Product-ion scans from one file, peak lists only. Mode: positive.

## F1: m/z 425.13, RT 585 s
| m/z | Relative intensity |
| :--- | :--- |
| 360.8516 | 100 |
| 378.8622 | 95 |
| 295.1514 | 61 |
| 288.9217 | 60 |
| 365.1934 | 50 |
| 239.0891 | 43 |
| 351.1776 | 32 |
| 237.1097 | 32 |
| 365.1057 | 29 |
| 357.1465 | 27 |
| 365.2300 | 20 |
| 337.1619 | 20 |
| 181.0831 | 18 |
| 279.1564 | 16 |

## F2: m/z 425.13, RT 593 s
| m/z | Relative intensity |
| :--- | :--- |
| 360.8518 | 100 |
| 378.8622 | 99 |
| 295.1514 | 57 |
| 288.9219 | 56 |
| 365.1934 | 51 |
| 239.0888 | 45 |
| 351.1777 | 35 |
| 237.1096 | 33 |
| 357.1471 | 25 |
| 365.1057 | 23 |
| 365.2296 | 23 |
| 337.1622 | 21 |
| 223.0940 | 16 |
| 323.1823 | 16 |

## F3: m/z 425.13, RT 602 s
| m/z | Relative intensity |
| :--- | :--- |
| 360.8516 | 100 |
| 378.8622 | 90 |
| 295.1515 | 60 |
| 288.9218 | 56 |
| 365.1930 | 46 |
| 239.0888 | 44 |
| 351.1777 | 32 |
| 237.1098 | 31 |
| 357.1470 | 25 |
| 365.1051 | 25 |
| 365.2299 | 20 |
| 293.1361 | 18 |
| 337.1614 | 18 |
| 181.0831 | 18 |

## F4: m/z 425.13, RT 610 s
| m/z | Relative intensity |
| :--- | :--- |
| 360.8517 | 100 |
| 378.8622 | 92 |
| 295.1516 | 59 |
| 288.9218 | 54 |
| 365.1933 | 48 |
| 239.0888 | 42 |
| 351.1778 | 29 |
| 237.1096 | 28 |
| 357.1465 | 26 |
| 365.2300 | 21 |
| 365.1057 | 19 |
| 223.0938 | 16 |
| 337.1621 | 16 |
| 181.0832 | 15 |

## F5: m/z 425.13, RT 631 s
| m/z | Relative intensity |
| :--- | :--- |
| 360.8517 | 100 |
| 378.8622 | 91 |
| 295.1515 | 57 |
| 288.9219 | 49 |
| 365.1932 | 45 |
| 239.0890 | 38 |
| 237.1097 | 27 |
| 357.1468 | 26 |
| 365.1056 | 26 |
| 351.1777 | 26 |
| 337.1622 | 18 |
| 365.2298 | 17 |
| 223.0938 | 15 |
| 181.0831 | 14 |

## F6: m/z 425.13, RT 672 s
| m/z | Relative intensity |
| :--- | :--- |
| 360.8514 | 100 |
| 378.8620 | 90 |
| 288.9217 | 62 |
| 295.1512 | 55 |
| 365.1933 | 46 |
| 239.0888 | 43 |
| 357.1469 | 30 |
| 351.1773 | 28 |
| 237.1095 | 27 |
| 365.1053 | 23 |
| 365.2295 | 21 |
| 337.1616 | 17 |
| 223.0937 | 15 |
| 293.1353 | 14 |

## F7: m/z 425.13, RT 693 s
| m/z | Relative intensity |
| :--- | :--- |
| 360.8516 | 100 |
| 378.8622 | 88 |
| 288.9217 | 61 |
| 295.1514 | 57 |
| 365.1931 | 45 |
| 239.0888 | 42 |
| 351.1775 | 28 |
| 237.1096 | 28 |
| 357.1466 | 26 |
| 365.1049 | 23 |
| 365.2295 | 22 |
| 337.1624 | 17 |
| 293.1352 | 17 |
| 223.0938 | 16 |

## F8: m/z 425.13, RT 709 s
| m/z | Relative intensity |
| :--- | :--- |
| 360.8516 | 100 |
| 378.8623 | 88 |
| 295.1514 | 54 |
| 288.9218 | 54 |
| 365.1931 | 43 |
| 239.0888 | 38 |
| 237.1095 | 32 |
| 351.1774 | 29 |
| 357.1465 | 24 |
| 365.1060 | 24 |
| 365.2289 | 18 |
| 337.1619 | 16 |
| 293.1357 | 15 |
| 181.0833 | 14 |

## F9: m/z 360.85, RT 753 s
| m/z | Relative intensity |
| :--- | :--- |
| 342.8412 | 100 |
| 339.0688 | 11 |
| 198.9277 | 7 |
| 154.1734 | 6 |
| 89.0852 | 6 |
| 234.1664 | 6 |
| 267.1216 | 6 |
| 162.9034 | 5 |
| 102.8521 | 5 |
| 97.8673 | 5 |
| 116.0694 | 5 |
| 311.9908 | 5 |
| 238.1871 | 5 |
| 343.0219 | 5 |

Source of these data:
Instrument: LTQ Orbitrap
Run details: material: polyphenol standard compound; extract: 75% methanol with 0.1% formic acid; run type: standard
Title: MSn study of polyphenol standards
Keywords: Reference compounds, Standards, Polyphenols, Flavonoids, MSn fragmentation, Spectral trees
